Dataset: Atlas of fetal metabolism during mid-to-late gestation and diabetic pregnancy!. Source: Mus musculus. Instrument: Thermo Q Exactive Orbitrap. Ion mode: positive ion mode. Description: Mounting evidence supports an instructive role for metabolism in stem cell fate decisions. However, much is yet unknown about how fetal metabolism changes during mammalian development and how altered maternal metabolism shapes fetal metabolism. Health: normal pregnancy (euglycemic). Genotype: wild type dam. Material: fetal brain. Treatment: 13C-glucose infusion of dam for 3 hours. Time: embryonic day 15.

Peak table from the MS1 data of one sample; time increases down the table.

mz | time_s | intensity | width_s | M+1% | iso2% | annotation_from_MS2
590.3595 | 83 | 9.4e5 | 12 | 33 | - |
504.3229 | 86 | 3.1e7 | 17 | 32 | 5 |
532.3542 | 86 | 2.0e6 | 12 | 36 | 7 |
836.5426 | 86 | 1.2e6 | 14 | 45 | 24 |
487.2957 | 86 | 8.7e5 | 17 | 29 | - |
904.5889 | 86 | 6.5e5 | 14 | 56 | - |
680.4792 | 86 | 5.5e5 | 17 | 52 | - |
790.5359 | 86 | 4.9e5 | 29 | 56 | - |
884.5421 | 86 | 4.2e5 | 14 | 65 | - |
518.3387 | 86 | 4.0e5 | 17 | 34 | - |
902.5747 | 86 | 3.7e5 | 21 | 52 | - |
740.5206 | 86 | 3.7e5 | 29 | 41 | - |
812.5449 | 86 | 3.6e5 | 12 | 55 | - |
801.5516 | 86 | 3.3e5 | 17 | 39 | - |
637.3033 | 86 | 3.0e5 | 14 | - | - |
72.7028 | 86 | 2.2e5 | 11 | - | - |
654.3307 | 88 | 4.1e6 | 17 | 33 | 7 |
754.5364 | 88 | 2.0e6 | 26 | 50 | - |
376.3414 | 88 | 1.0e6 | 32 | 21 | - |
638.3358 | 88 | 1.0e6 | 21 | 42 | - |
764.5206 | 88 | 8.9e5 | 27 | 46 | - |
282.2300 | 88 | 8.0e5 | 23 | - | - |
748.5250 | 88 | 6.6e5 | 27 | 57 | - |
766.5324 | 88 | 4.7e5 | 24 | 50 | - |
854.5680 | 88 | 3.8e5 | 17 | 64 | - |
724.5263 | 88 | 3.6e5 | 29 | 38 | - |
750.5389 | 88 | 3.4e5 | 23 | 58 | - |
359.3148 | 88 | 3.3e5 | 48 | - | - |
351.2425 | 88 | 3.3e5 | 14 | - | - |
744.5523 | 88 | 3.1e5 | 24 | 51 | - |
774.5405 | 88 | 3.0e5 | 27 | 60 | - |
389.2531 | 88 | 2.8e5 | 11 | - | - |
818.6042 | 88 | 2.3e5 | 26 | 66 | - |
716.5208 | 88 | 2.2e5 | 26 | - | - |
732.5521 | 91 | 5.7e7 | 26 | 45 | 15 |
760.5831 | 91 | 3.5e7 | 26 | 47 | 14 | PC 34:1, C42H82NO8P [M+H]+
758.5678 | 91 | 2.5e7 | 24 | 45 | - |
782.5676 | 91 | 2.0e7 | 24 | 50 | 30 |
730.5367 | 91 | 1.3e7 | 24 | 45 | - |
704.5211 | 91 | 1.1e7 | 24 | 43 | - | PC 30:1, C38H74NO8P [M+H]+
808.5828 | 91 | 9.3e6 | 24 | 49 | - |
706.5365 | 91 | 8.9e6 | 26 | 40 | 13 |
806.5676 | 91 | 8.7e6 | 20 | 53 | - |
786.5993 | 91 | 7.3e6 | 26 | 51 | 22 | PC 36:2, C44H84NO8P [M+H]+
810.5984 | 91 | 6.2e6 | 24 | 50 | 20 |
780.5521 | 91 | 5.1e6 | 20 | 48 | - |
756.5521 | 91 | 4.0e6 | 24 | 47 | - |
832.5832 | 91 | 3.1e6 | 20 | 50 | - | PC 40:7, C48H82NO8P [M+H]+
502.3155 | 91 | 2.2e6 | 24 | 31 | - |
834.5982 | 91 | 2.2e6 | 24 | 51 | - |
728.5212 | 91 | 2.2e6 | 24 | 41 | - |
804.5520 | 91 | 2.1e6 | 24 | 54 | - |
678.5055 | 91 | 2.0e6 | 23 | 36 | 14 |
84.5086 | 91 | 2.0e6 | 23 | - | - |
768.5665 | 91 | 1.8e6 | 17 | - | - |
81.5056 | 91 | 1.5e6 | 24 | - | - |
84.2847 | 91 | 1.4e6 | 24 | - | - |
836.6124 | 91 | 1.1e6 | 24 | 53 | 29 |
778.5367 | 91 | 1.1e6 | 20 | 45 | - |
452.3209 | 91 | 9.4e5 | 21 | 29 | - |
84.6201 | 91 | 8.8e5 | 26 | - | - |
702.5057 | 91 | 8.1e5 | 24 | 47 | - |
794.6030 | 91 | 7.5e5 | 24 | 41 | 21 |
81.1701 | 91 | 7.2e5 | 24 | - | - |
830.5679 | 91 | 6.1e5 | 20 | 43 | - |
78.2795 | 91 | 6.0e5 | 24 | - | - |
84.3962 | 91 | 5.9e5 | 24 | - | - |
87.0628 | 91 | 5.4e5 | 17 | - | - |
384.7714 | 91 | 5.0e5 | 24 | 47 | - |
89.6180 | 91 | 4.8e5 | 20 | - | - |
744.5888 | 91 | 4.7e5 | 24 | 54 | - |
746.5671 | 91 | 4.4e5 | 26 | 48 | - |
89.8419 | 91 | 4.4e5 | 20 | - | - |
378.2479 | 91 | 4.3e5 | 21 | - | - |
78.5035 | 91 | 4.3e5 | 21 | - | - |
87.3993 | 91 | 3.9e5 | 24 | - | - |
726.5051 | 91 | 3.8e5 | 24 | 39 | - |
304.2478 | 91 | 3.7e5 | 23 | - | - |
256.8499 | 91 | 3.6e5 | 15 | - | - |
792.5877 | 91 | 3.5e5 | 24 | 45 | - |
419.3147 | 91 | 3.4e5 | 51 | 25 | - | C26H43O4+
792.5515 | 91 | 3.2e5 | 27 | 68 | - |
770.5729 | 91 | 3.1e5 | 15 | - | - |
732.7612 | 91 | 3.1e5 | 24 | - | - |
81.2816 | 91 | 3.0e5 | 24 | - | - |
526.4308 | 91 | 2.9e5 | 21 | - | - |
81.6170 | 91 | 2.9e5 | 24 | - | - |
90.0659 | 91 | 2.8e5 | 24 | - | - |
342.3107 | 91 | 2.8e5 | 42 | - | - |
348.3100 | 91 | 2.8e5 | 45 | - | - |
86.7274 | 91 | 2.7e5 | 20 | - | - |
441.7873 | 91 | 2.6e5 | 17 | - | - |
84.7316 | 91 | 2.6e5 | 24 | - | - |
485.2892 | 91 | 2.5e5 | 24 | - | - |
89.7294 | 91 | 2.5e5 | 20 | - | - |
323.3051 | 91 | 2.4e5 | 21 | - | - |
282.2113 | 91 | 2.3e5 | 39 | - | - |
452.3941 | 91 | 2.3e5 | 23 | - | - |
716.5567 | 91 | 2.3e5 | 23 | - | - |
370.2768 | 91 | 2.3e5 | 20 | - | - |
328.3399 | 91 | 2.3e5 | 42 | - | - |
468.1903 | 94 | 2.0e6 | 21 | 18 | - |
451.1635 | 94 | 1.0e6 | 21 | 24 | - |
265.2519 | 94 | 9.1e5 | 27 | 23 | - |
282.1491 | 94 | 8.6e5 | 21 | 21 | - |
718.5731 | 94 | 6.6e5 | 21 | 51 | - |
338.3410 | 94 | 6.0e5 | 30 | 27 | - |
746.6039 | 94 | 5.6e5 | 30 | 47 | - |
279.1588 | 94 | 5.2e5 | 23 | 19 | - |
466.1747 | 94 | 5.0e5 | 23 | - | - |
718.5367 | 94 | 4.5e5 | 24 | 47 | 26 |
918.5760 | 94 | 4.4e5 | 21 | 46 | - |
394.3519 | 94 | 4.2e5 | 21 | - | - |
438.3780 | 94 | 4.1e5 | 21 | - | - |
325.3206 | 94 | 4.1e5 | 33 | 25 | - |
293.1903 | 94 | 4.0e5 | 15 | - | - |
350.3258 | 94 | 3.1e5 | 21 | - | - |
482.4042 | 94 | 3.1e5 | 21 | - | - |
299.2575 | 94 | 3.1e5 | 21 | - | - |
390.3206 | 94 | 3.0e5 | 27 | - | - |
488.3575 | 94 | 2.9e5 | 23 | - | - |
364.3414 | 94 | 2.8e5 | 17 | - | - |
271.2262 | 94 | 2.7e5 | 15 | - | - |
444.3311 | 94 | 2.7e5 | 21 | - | - |
619.6127 | 94 | 2.5e5 | 21 | 36 | - |
408.3676 | 94 | 2.5e5 | 17 | - | - |
400.3049 | 94 | 2.5e5 | 21 | - | - |
733.0734 | 94 | 2.5e5 | 23 | 46 | - |
78.3910 | 94 | 2.4e5 | 20 | - | - |
676.4897 | 94 | 2.3e5 | 21 | - | - |
282.2784 | 97 | 1.8e8 | 29 | 20 | 2 |
280.2631 | 97 | 4.1e7 | 24 | 20 | 3 |
563.5500 | 97 | 4.0e7 | 21 | 39 | - |
299.3050 | 97 | 1.1e7 | 27 | 19 | 2 | C18H39N2O+
561.5344 | 97 | 8.6e6 | 24 | 40 | - |
537.5345 | 97 | 7.1e6 | 24 | 37 | 7 | C34H69N2O2+
284.2941 | 97 | 5.9e6 | 29 | 20 | - |
297.2894 | 97 | 5.8e6 | 24 | 19 | - |
565.5638 | 97 | 4.0e6 | 24 | 42 | 7 |
404.2189 | 97 | 1.6e6 | 24 | 24 | 18 |
263.2364 | 97 | 1.4e6 | 24 | 20 | - | C18H31O+
243.1825 | 97 | 1.3e6 | 18 | 25 | - |
535.5188 | 97 | 8.0e5 | 21 | 35 | - |
310.3097 | 97 | 7.5e5 | 29 | 23 | - |
170.1173 | 97 | 4.4e5 | 27 | - | - |
591.5813 | 97 | 3.6e5 | 23 | 50 | - |
70.5689 | 97 | 3.4e5 | 27 | - | - |
304.1746 | 97 | 3.3e5 | 18 | - | - |
703.5733 | 97 | 3.3e5 | 29 | - | - |
313.3206 | 97 | 3.0e5 | 52 | - | - |
347.2897 | 97 | 2.5e5 | 29 | - | - |
149.0231 | 97 | 2.5e5 | 27 | - | - |
450.3780 | 97 | 2.5e5 | 29 | - | - |
301.3207 | 97 | 2.4e5 | 24 | - | - |
380.3363 | 97 | 2.2e5 | 23 | - | - |
256.2630 | 100 | 1.2e7 | 27 | 17 | 1 |
404.2060 | 100 | 7.5e6 | 21 | 24 | 4 | C22H30NO6+
387.1793 | 100 | 2.3e6 | 21 | 26 | - |
298.2735 | 100 | 1.3e6 | 24 | 17 | - |
387.1923 | 100 | 1.3e6 | 24 | 22 | - |
278.2474 | 100 | 1.3e6 | 27 | 16 | 18 |
282.2231 | 100 | 1.3e6 | 23 | 19 | - |
228.2318 | 100 | 1.2e6 | 24 | 16 | - |
282.1562 | 100 | 1.1e6 | 21 | - | - |
327.3362 | 100 | 1.0e6 | 33 | - | - |
316.3202 | 100 | 9.8e5 | 24 | 17 | - |
559.5190 | 100 | 7.1e5 | 21 | 38 | - |
509.5032 | 100 | 5.5e5 | 21 | - | - |
282.2994 | 100 | 4.6e5 | 24 | - | - |
511.5194 | 100 | 3.9e5 | 24 | - | - |
282.3435 | 100 | 3.7e5 | 33 | - | - |
280.1424 | 100 | 3.1e5 | 15 | - | - |
526.2919 | 100 | 3.0e5 | 21 | - | - |
280.2092 | 100 | 2.9e5 | 27 | - | - |
247.2416 | 100 | 2.9e5 | 24 | - | - |
282.2530 | 100 | 2.7e5 | 24 | - | - |
236.1125 | 100 | 2.7e5 | 18 | - | - |
283.3317 | 100 | 2.6e5 | 21 | - | - |
245.2260 | 100 | 2.4e5 | 24 | - | - |
223.0961 | 100 | 2.4e5 | 15 | - | - |
304.2602 | 100 | 2.4e5 | 24 | - | - |
292.2264 | 100 | 2.2e5 | 18 | - | - |
288.2890 | 103 | 3.8e6 | 24 | 19 | - |
524.3703 | 103 | 2.2e6 | 24 | 29 | - | LPC 18:0, C26H54NO7P [M+H]+
316.2839 | 103 | 1.3e6 | 24 | 19 | - |
296.2577 | 103 | 9.4e5 | 24 | 23 | - |
200.2007 | 103 | 7.4e5 | 21 | 16 | - |
314.2682 | 103 | 6.5e5 | 21 | 15 | - |
419.1691 | 103 | 5.5e5 | 21 | - | - |
420.2008 | 103 | 5.1e5 | 18 | 26 | - |
294.2425 | 103 | 5.0e5 | 21 | 22 | - |
436.1960 | 103 | 4.3e5 | 18 | - | - |
191.1639 | 103 | 4.2e5 | 30 | - | - |
403.1745 | 103 | 3.7e5 | 18 | - | - |
282.2161 | 103 | 3.6e5 | 21 | - | - |
544.3386 | 103 | 3.1e5 | 21 | 35 | - |
426.3566 | 103 | 2.9e5 | 21 | - | - |
428.3730 | 103 | 2.7e5 | 18 | 38 | - |
502.2924 | 103 | 2.5e5 | 18 | - | - |
481.4719 | 103 | 2.4e5 | 15 | - | - |
258.2787 | 106 | 7.7e6 | 21 | 15 | - |
163.1326 | 106 | 3.9e6 | 15 | - | - |
180.1592 | 106 | 1.4e6 | 15 | - | - |
522.3546 | 106 | 1.2e6 | 27 | 30 | - |
400.3414 | 106 | 8.1e5 | 21 | 29 | - |
282.3256 | 106 | 4.7e5 | 33 | - | - |
312.2524 | 106 | 3.6e5 | 18 | - | - |
482.3234 | 106 | 3.4e5 | 21 | - | - |
292.2396 | 106 | 3.4e5 | 21 | - | - |
283.1170 | 106 | 3.3e5 | 24 | - | - |
454.2922 | 106 | 2.8e5 | 21 | - | - |
520.3392 | 106 | 2.5e5 | 24 | - | - |
230.2475 | 109 | 1.6e7 | 18 | 15 | 1 |
496.3389 | 109 | 6.5e6 | 24 | 27 | 6 | LPC 16:0, C24H50NO7P [M+H]+
494.3231 | 109 | 5.2e5 | 18 | 28 | - |
264.2085 | 109 | 4.3e5 | 18 | - | - |
227.1638 | 109 | 3.4e5 | 15 | - | - |
186.1486 | 109 | 2.6e5 | 15 | - | - |
244.1904 | 109 | 2.4e5 | 12 | - | - |
372.3100 | 109 | 2.3e5 | 15 | - | - |
241.1906 | 112 | 1.7e6 | 15 | 14 | - |
172.1330 | 112 | 1.4e6 | 21 | 8 | - |
468.3077 | 112 | 4.1e5 | 18 | 26 | - |
344.2270 | 112 | 4.0e5 | 15 | - | - |
212.1642 | 112 | 2.7e5 | 21 | - | - |
388.2532 | 112 | 2.7e5 | 12 | - | - |
135.1015 | 115 | 2.5e6 | 12 | - | - |
300.2008 | 115 | 9.2e5 | 12 | - | - |
229.1907 | 115 | 7.6e5 | 12 | - | - |
190.1436 | 115 | 5.9e5 | 12 | - | - |
152.1280 | 115 | 5.5e5 | 22 | - | - |
165.1119 | 115 | 3.6e5 | 9 | - | - |
192.1592 | 118 | 8.5e7 | 12 | 10 | - | Triisopropanolamine, C9H21NO3 [M+H]+
201.1595 | 118 | 2.1e7 | 9 | - | - |
256.1304 | 118 | 2.3e6 | 12 | - | - |
174.1487 | 118 | 1.7e6 | 12 | - | - |
184.1331 | 118 | 1.5e6 | 12 | - | - |
143.1065 | 118 | 1.2e6 | 15 | - | - |
302.1956 | 118 | 9.2e5 | 9 | - | - |
239.1483 | 118 | 8.8e5 | 9 | - | - |
185.1170 | 118 | 6.7e5 | 12 | - | - |
167.1065 | 118 | 5.8e5 | 12 | - | - |
156.1381 | 118 | 3.6e5 | 15 | - | - |
215.1751 | 118 | 3.1e5 | 12 | - | - |
88.0755 | 118 | 2.7e5 | 15 | - | - |
193.1558 | 118 | 2.2e5 | 9 | - | - |
247.1661 | 121 | 1.4e6 | 12 | 15 | - |
204.1228 | 121 | 4.3e5 | 12 | - | - | C9H18NO4+
174.1123 | 121 | 3.3e5 | 22 | - | - |
187.1440 | 124 | 6.8e5 | 19 | - | - |
194.0844 | 124 | 4.4e5 | 314 | - | - |
385.3416 | 124 | 3.7e5 | 25 | 26 | - |
114.0915 | 124 | 3.1e5 | 25 | - | - |
260.1852 | 124 | 2.2e5 | 22 | - | - |
104.0709 | 128 | 1.3e6 | 163 | - | - |
190.1072 | 128 | 4.6e5 | 80 | - | - | C8H16NO4+
198.0524 | 131 | 1.9e6 | 19 | 5 | - | C5H13NO5P+
181.0258 | 131 | 1.0e6 | 19 | 6 | - |
192.0687 | 131 | 4.8e5 | 42 | - | - |
222.0522 | 131 | 2.7e5 | 19 | - | - |
188.1280 | 134 | 3.4e5 | 51 | 11 | - |
298.0962 | 141 | 2.8e6 | 32 | 12 | 4 | 5'-methylthioadenosine, C11H15N5O3S [M+H]+
148.0425 | 150 | 6.0e5 | 45 | 7 | 5 | C5H10NO2S+
123.0554 | 153 | 6.7e6 | 29 | 6 | - | C6H6N2O [M+H]+
202.1799 | 153 | 3.2e5 | 67 | 12 | - |
153.0657 | 160 | 2.0e6 | 35 | 8 | 1 | C7H8N2O2 [M+H]+
250.0930 | 163 | 2.5e5 | 35 | 12 | - |
146.0269 | 169 | 2.5e6 | 42 | 6 | 5 | C5H8NO2S+
234.0767 | 169 | 8.1e5 | 194 | - | - |
232.1540 | 182 | 2.3e6 | 48 | 21 | - | C11H22NO4+
234.1606 | 182 | 9.7e5 | 48 | 14 | 12 |
168.0654 | 182 | 2.7e5 | 32 | 9 | - |
242.0995 | 205 | 1.6e6 | 39 | 9 | 1 | pantothenic acid, C9H17NO5 [M+Na]+
268.1035 | 205 | 7.1e5 | 39 | 11 | 2 | C10H14N5O4+
202.1072 | 205 | 2.7e5 | 58 | - | - | C9H16NO4+
220.1175 | 208 | 1.7e7 | 51 | 10 | 1 | pantothenic acid, C9H17NO5 [M+H]+
134.0270 | 208 | 9.2e5 | 35 | 4 | - |
323.1806 | 208 | 2.9e5 | 48 | 15 | - |
258.1080 | 211 | 3.6e5 | 42 | 11 | - |
220.1133 | 211 | 2.9e5 | 36 | 22 | - |
136.0617 | 221 | 1.6e6 | 32 | 6 | - |
219.1418 | 221 | 2.3e5 | 48 | - | - |
192.0864 | 224 | 2.7e5 | 42 | 16 | 7 |
218.1385 | 227 | 5.8e5 | 51 | - | - |
114.0664 | 233 | 5.3e6 | 32 | 4 | 1 |
132.0655 | 233 | 1.1e6 | 35 | 8 | 6 | C5H10NO3+
166.0729 | 233 | 5.9e5 | 41 | 9 | - |
158.1174 | 237 | 1.8e6 | 38 | 8 | - | C8H16NO2+
114.0553 | 237 | 3.4e5 | 41 | - | - |
166.1432 | 237 | 2.9e5 | 31 | - | - |
141.0657 | 237 | 2.9e5 | 38 | 7 | - |
226.0818 | 240 | 4.0e5 | 35 | 13 | - |
241.1542 | 240 | 3.7e5 | 120 | 14 | - |
166.0298 | 240 | 3.2e5 | 25 | 10 | - |
166.0860 | 243 | 2.9e7 | 25 | 10 | - | C9H12NO2+
120.0809 | 243 | 3.3e6 | 28 | 8 | - | C8H10N+
377.1732 | 243 | 4.8e5 | 25 | 17 | 5 |
298.1140 | 243 | 3.8e5 | 44 | 12 | - |
331.1644 | 243 | 2.4e5 | 19 | 30 | - |
137.0807 | 253 | 1.2e6 | 22 | 5 | - |
154.1072 | 253 | 4.0e5 | 22 | 5 | - |
302.1241 | 256 | 8.6e5 | 19 | 14 | - |
88.0762 | 256 | 5.4e5 | 19 | - | - |
262.1644 | 256 | 3.1e5 | 41 | 15 | - |
137.0456 | 262 | 8.4e6 | 28 | 6 | - |
240.1086 | 262 | 3.9e5 | 35 | 10 | - |
144.1018 | 265 | 4.1e6 | 32 | 8 | - |
228.0974 | 265 | 5.1e5 | 35 | 15 | - |
343.1889 | 265 | 3.9e5 | 54 | 18 | 5 |
132.0963 | 265 | 2.5e5 | 19 | - | - |
132.1018 | 268 | 4.0e7 | 25 | 7 | - |
268.1398 | 268 | 2.7e6 | 32 | 13 | 1 |
209.0917 | 268 | 1.6e6 | 29 | 10 | - | Kynurenine, C10H12N2O3 [M+H]+
86.0969 | 268 | 1.3e6 | 29 | - | - |
217.0679 | 268 | 3.5e5 | 32 | 8 | - |
162.0758 | 272 | 1.9e6 | 32 | 20 | 17 | Glutamic acid gamma methyl ester, C6H11NO4 [M+H]+
204.0897 | 272 | 4.8e5 | 25 | 15 | 27 |
159.0275 | 272 | 4.7e5 | 35 | 6 | - |
132.1414 | 272 | 4.0e5 | 22 | 6 | - |
204.1227 | 275 | 4.8e7 | 35 | 15 | 28 | C9H18NO4+
121.0721 | 275 | 4.9e6 | 25 | 8 | - |
204.1552 | 278 | 4.3e5 | 35 | 15 | 27 |
204.0931 | 278 | 4.1e5 | 19 | - | - |
132.0864 | 278 | 3.9e5 | 16 | 9 | - |
204.1328 | 278 | 2.7e5 | 38 | 16 | - |
219.0971 | 281 | 6.8e5 | 38 | 25 | 19 |
132.0847 | 281 | 4.8e5 | 25 | 7 | - |
204.0467 | 281 | 4.4e5 | 13 | 15 | 28 |
118.1193 | 281 | 3.2e5 | 13 | - | - |
204.1124 | 281 | 3.2e5 | 28 | 13 | 28 |
132.1207 | 281 | 2.9e5 | 16 | - | - |
241.0790 | 281 | 2.8e5 | 32 | 21 | 17 |
132.0968 | 281 | 2.8e5 | 41 | - | - |
222.1072 | 281 | 2.2e5 | 38 | 15 | - |
370.2328 | 284 | 2.2e5 | 44 | 23 | - |
118.1001 | 287 | 9.0e5 | 13 | 5 | - |
118.0717 | 287 | 6.9e5 | 16 | 6 | - |
132.1186 | 287 | 4.5e5 | 38 | - | - |
204.2007 | 287 | 3.3e5 | 35 | 14 | 28 |
118.0864 | 290 | 7.6e7 | 31 | 5 | - |
286.0963 | 290 | 3.9e5 | 19 | 12 | - |
132.1424 | 290 | 3.8e5 | 28 | 8 | - |
133.0317 | 294 | 1.9e6 | 31 | 6 | 4 |
248.1488 | 294 | 1.6e6 | 35 | 17 | 26 | CAR 4:0;O, C11H21NO5 [M+H]+
118.0908 | 294 | 5.1e5 | 28 | - | - |
118.0899 | 294 | 3.3e5 | 35 | - | - |
119.0835 | 294 | 2.7e5 | 28 | 6 | - |
150.0581 | 297 | 2.6e7 | 31 | 0 | 5 | Methionine, C5H11NO2S [M+H]+
151.0615 | 297 | 1.7e6 | 28 | 5 | 5 |
118.0728 | 297 | 8.9e5 | 22 | 4 | - |
118.1011 | 297 | 8.0e5 | 22 | 5 | - |
189.0867 | 297 | 7.7e5 | 31 | 10 | 9 |
361.1453 | 297 | 3.6e5 | 28 | 12 | 9 |
104.0532 | 297 | 3.0e5 | 25 | 8 | - |
118.0694 | 297 | 2.9e5 | 31 | 17 | - |
119.0897 | 300 | 3.8e6 | 19 | 2 | - |
133.0318 | 300 | 1.7e6 | 25 | 7 | 5 |
118.0828 | 300 | 4.3e5 | 19 | - | - |
269.0875 | 300 | 3.6e5 | 31 | 15 | - |
227.0787 | 303 | 7.0e5 | 19 | 12 | - |
121.0721 | 303 | 5.7e5 | 9 | - | - |
243.0526 | 303 | 2.2e5 | 19 | 12 | - |
205.0969 | 306 | 9.2e6 | 31 | 12 | - | C11H13N2O2+
188.0704 | 306 | 3.4e6 | 28 | 11 | - |
148.0603 | 306 | 7.2e5 | 31 | 7 | 15 |
409.1861 | 306 | 6.4e5 | 19 | 24 | 4 | C22H25N4O4+
118.0515 | 306 | 5.4e5 | 25 | - | - |
146.0599 | 306 | 2.5e5 | 28 | 10 | - |
134.1174 | 309 | 1.1e6 | 28 | 6 | - |
118.0713 | 309 | 4.7e5 | 19 | - | - |
416.1841 | 309 | 3.6e5 | 31 | 22 | - |
138.0548 | 312 | 5.2e6 | 28 | 7 | - |
118.0734 | 316 | 2.2e5 | 35 | - | - |
405.1413 | 319 | 5.5e5 | 19 | 17 | - |
157.0606 | 319 | 4.7e5 | 25 | 7 | - |
350.1024 | 319 | 3.0e5 | 16 | 10 | - |
315.1576 | 319 | 2.8e5 | 44 | 15 | - |
332.1460 | 319 | 2.4e5 | 16 | - | - |
244.0925 | 322 | 4.3e6 | 25 | 9 | 1 |
201.0520 | 322 | 4.1e6 | 22 | 5 | 1 |
223.0338 | 322 | 7.4e5 | 28 | 5 | - |
194.0480 | 322 | 4.2e5 | 25 | 10 | 5 |
444.1368 | 322 | 3.2e5 | 15 | 14 | - |
455.1796 | 322 | 2.6e5 | 25 | 20 | - |
304.1149 | 322 | 2.6e5 | 19 | 12 | - |
218.0784 | 322 | 2.4e5 | 22 | - | - |
423.0782 | 322 | 2.4e5 | 22 | 12 | - |
434.1211 | 322 | 2.2e5 | 28 | 15 | - |
104.0709 | 325 | 2.0e6 | 44 | 5 | - |
148.0966 | 325 | 1.4e6 | 22 | 6 | - |
112.0508 | 325 | 1.2e6 | 28 | 4 | - |
487.1774 | 325 | 8.3e5 | 25 | 20 | 4 |
318.1305 | 328 | 1.1e6 | 19 | 10 | 3 |
282.1191 | 328 | 7.8e5 | 22 | 11 | - |
118.0514 | 328 | 2.5e5 | 16 | 5 | - |
330.1304 | 331 | 6.8e5 | 19 | 11 | - |
329.1733 | 331 | 4.3e5 | 22 | 11 | - |
175.0711 | 331 | 4.0e5 | 22 | 9 | 8 |
72.0814 | 334 | 9.9e5 | 22 | 5 | - |
341.1732 | 334 | 6.1e5 | 22 | 16 | 4 |
